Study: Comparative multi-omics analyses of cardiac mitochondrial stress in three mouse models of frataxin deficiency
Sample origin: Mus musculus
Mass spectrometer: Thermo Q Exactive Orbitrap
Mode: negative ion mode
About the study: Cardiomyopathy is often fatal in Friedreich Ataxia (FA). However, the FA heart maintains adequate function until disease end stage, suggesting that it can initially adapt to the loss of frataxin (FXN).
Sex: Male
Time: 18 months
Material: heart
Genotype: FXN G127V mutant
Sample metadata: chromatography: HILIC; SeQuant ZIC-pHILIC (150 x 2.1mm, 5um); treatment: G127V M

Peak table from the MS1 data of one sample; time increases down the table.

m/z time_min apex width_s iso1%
250.093 5.15 2.1e4 15 -
150.044 5.15 2.1e4 20 -
258.984 5.15 2.0e4 107 -
167.021 5.15 1.7e4 37 -
340.987 5.15 1.5e4 6 -
119.025 5.15 1.5e4 14 -
187.010 5.15 1.5e4 32 -
195.933 5.17 2.0e4 15 -
181.050 5.17 1.6e4 21 -
138.039 5.17 1.4e4 30 -
125.047 5.17 1.3e4 11 -
87.045 5.19 9.4e4 22 -
204.000 5.19 2.4e4 14 -
83.014 5.19 1.5e4 10 -
269.248 5.19 1.1e4 18 -
158.118 5.21 4.8e4 20 -
178.978 5.21 1.9e4 123 -
183.041 5.21 1.8e4 24 -
136.015 5.21 1.8e4 191 -
230.140 5.21 1.4e4 9 -
286.003 5.21 1.4e4 15 -
128.018 5.21 1.3e4 81 -
168.989 5.21 1.2e4 21 -
134.041 5.23 7.2e4 9 -
188.002 5.23 5.0e4 14 -
209.045 5.23 3.2e4 22 -
186.150 5.23 2.5e4 15 -
188.093 5.25 3.8e4 13 -
124.015 5.25 2.0e4 26 -
144.992 5.25 1.5e4 11 -
100.961 5.27 4.8e4 140 -
134.040 5.27 4.6e4 10 -
138.031 5.27 4.1e4 10 -
125.900 5.27 3.5e4 5 -
557.257 5.27 3.3e4 10 -
166.025 5.27 2.3e4 66 -
119.976 5.27 2.1e4 25 -
108.020 5.27 1.7e4 160 -
212.056 5.27 1.7e4 14 -
302.080 5.29 8.1e4 17 -
380.082 5.29 4.8e4 16 -
152.986 5.29 2.2e4 8 -
208.061 5.29 2.1e4 257 -
265.974 5.29 1.9e4 14 -
190.054 5.31 7.7e4 12 -
118.969 5.31 7.6e4 46 -
288.072 5.31 5.7e4 13 -
122.033 5.31 4.5e4 33 -
301.927 5.31 2.4e4 16 -
126.936 5.31 1.9e4 17 -
409.117 5.31 1.6e4 12 -
324.048 5.33 6.9e4 21 -
309.096 5.33 6.5e4 17 -
370.074 5.33 3.7e4 19 -
154.025 5.33 3.3e4 11 -
136.054 5.33 3.2e4 6 -
137.967 5.33 2.7e4 41 -
555.168 5.33 2.5e4 13 -
78.438 5.33 1.1e4 6 -
81.529 5.35 1.1e5 16 -
156.991 5.35 8.0e4 340 -
137.986 5.35 6.4e4 22 -
424.078 5.35 5.0e4 16 -
541.172 5.35 4.4e4 19 -
134.089 5.35 3.8e4 18 -
134.007 5.35 3.7e4 7 -
304.045 5.35 2.9e4 17 -
313.091 5.35 2.4e4 18 -
267.108 5.35 2.4e4 16 -
98.967 5.35 2.3e4 7 -
355.100 5.35 2.1e4 13 -
384.152 5.37 9.0e4 10 -
430.095 5.37 6.1e4 23 -
134.087 5.37 5.2e4 14 -
327.121 5.37 4.7e4 11 -
445.147 5.37 4.2e4 8 -
189.030 5.37 3.8e4 164 -
366.014 5.37 3.2e4 21 -
356.121 5.37 3.1e4 8 -
145.014 5.37 2.1e4 8 -
392.088 5.39 1.1e5 14 -
305.060 5.39 5.0e4 14 -
305.023 5.39 4.3e4 35 -
302.089 5.39 3.2e4 17 -
75.518 5.39 3.0e4 19 -
350.071 5.39 2.2e4 10 -
234.033 5.39 1.1e4 11 -
395.089 5.39 1.1e4 11 -
326.079 5.41 5.1e4 14 -
409.103 5.41 4.0e4 22 -
126.987 5.41 3.8e4 12 -
410.098 5.41 2.3e4 5 -
152.071 5.41 2.2e4 11 -
169.025 5.41 2.0e4 108 -
102.038 5.41 2.0e4 10 -
213.015 5.41 2.0e4 21 -
168.005 5.41 1.9e4 27 -
201.030 5.41 1.1e4 14 -
107.036 5.43 8.7e4 19 -
266.101 5.43 3.4e4 6 -
326.272 5.43 3.3e4 17 -
364.066 5.43 2.7e4 19 -
351.066 5.43 2.3e4 17 -
125.995 5.43 2.3e4 7 -
216.087 5.43 2.2e4 52 -
301.057 5.43 2.2e4 16 -
427.053 5.43 2.0e4 38 -
209.969 5.43 2.0e4 11 -
115.023 5.43 1.7e4 114 -
490.103 5.45 4.3e4 26 -
229.038 5.45 3.5e4 10 -
201.113 5.45 2.9e4 26 -
326.045 5.45 2.8e4 13 -
162.056 5.47 2.3e4 163 -
113.989 5.47 2.0e4 161 -
406.051 5.47 1.9e4 11 -
185.045 5.47 1.7e4 10 -
144.038 5.47 1.6e4 43 -
263.012 5.49 2.1e4 64 -
127.076 5.49 2.0e4 116 -
144.981 5.49 1.9e4 160 -
167.021 5.49 1.8e4 107 -
152.012 5.49 1.8e4 10 -
393.092 5.49 1.8e4 18 -
152.002 5.49 1.6e4 17 -
170.024 5.51 1.1e5 15 -
210.044 5.51 2.8e4 10 -
112.988 5.51 2.2e4 36 -
133.992 5.51 1.8e4 11 -
490.117 5.51 1.8e4 11 -
401.144 5.51 1.6e4 12 -
199.097 5.51 1.6e4 11 -
140.018 5.51 1.4e4 12 -
223.020 5.54 1.1e5 39 -
143.991 5.54 1.0e5 55 -
219.977 5.54 7.0e4 27 -
173.118 5.54 1.5e4 10 -
277.144 5.54 1.4e4 31 -
213.186 5.54 1.4e4 102 -
274.962 5.56 3.8e4 38 -
194.955 5.56 3.1e4 56 -
198.975 5.56 2.1e4 15 -
128.072 5.56 1.8e4 70 -
100.012 5.56 1.5e4 26 -
260.981 5.56 1.4e4 32 -
352.104 5.56 1.4e4 25 -
131.054 5.56 1.4e4 62 -
199.072 5.56 1.4e4 7 -
172.021 5.58 3.9e4 16 -
204.000 5.58 2.8e4 55 -
218.049 5.58 2.5e4 14 -
195.933 5.58 2.2e4 15 -
146.013 5.58 2.1e4 35 -
149.036 5.58 2.0e4 157 -
128.039 5.58 1.6e4 41 -
177.047 5.58 1.5e4 37 -
300.010 5.58 1.5e4 11 -
166.993 5.58 1.4e4 42 -
127.998 5.58 1.2e4 31 -
128.018 5.58 1.1e4 16 -
127.034 5.58 1.1e4 9 -
146.046 5.60 8.4e4 21 -
301.980 5.60 2.9e4 50 -
204.970 5.60 2.2e4 117 -
286.003 5.60 1.9e4 47 -
209.057 5.60 1.6e4 43 -
106.981 5.60 1.3e4 14 -
202.014 5.60 1.2e4 14 -
188.071 5.62 3.1e4 13 -
182.023 5.62 2.5e4 11 -
170.082 5.62 1.9e4 112 -
222.937 5.62 1.7e4 29 -
198.040 5.62 1.2e4 12 -
162.982 5.64 1.4e4 5 -
141.092 5.64 1.2e4 8 -
194.988 5.64 1.1e4 35 -
109.000 5.66 2.9e4 14 -
258.984 5.66 2.6e4 39 -
143.054 5.66 1.6e4 5 -
119.025 5.68 2.1e4 59 -
76.012 5.68 1.4e4 8 -
154.993 5.68 1.3e4 54 -
168.914 5.68 1.3e4 13 -
148.999 5.68 1.3e4 10 -
97.041 5.71 1.3e4 39 -
198.077 5.71 1.1e4 9 -
246.981 5.73 2.9e4 36 -
447.034 5.73 1.8e4 25 -
276.958 5.73 1.3e4 22 -
194.049 5.75 2.9e4 16 -
178.087 5.75 1.8e4 14 -
127.034 5.75 1.3e4 8 -
422.990 5.75 1.1e4 11 -
186.113 5.77 3.4e4 14 -
463.012 5.77 1.7e4 35 -
154.037 5.77 1.7e4 17 -
132.038 5.77 1.4e4 16 -
157.014 5.77 1.4e4 11 -
199.097 5.77 1.1e4 27 -
157.033 5.77 1.1e4 18 -
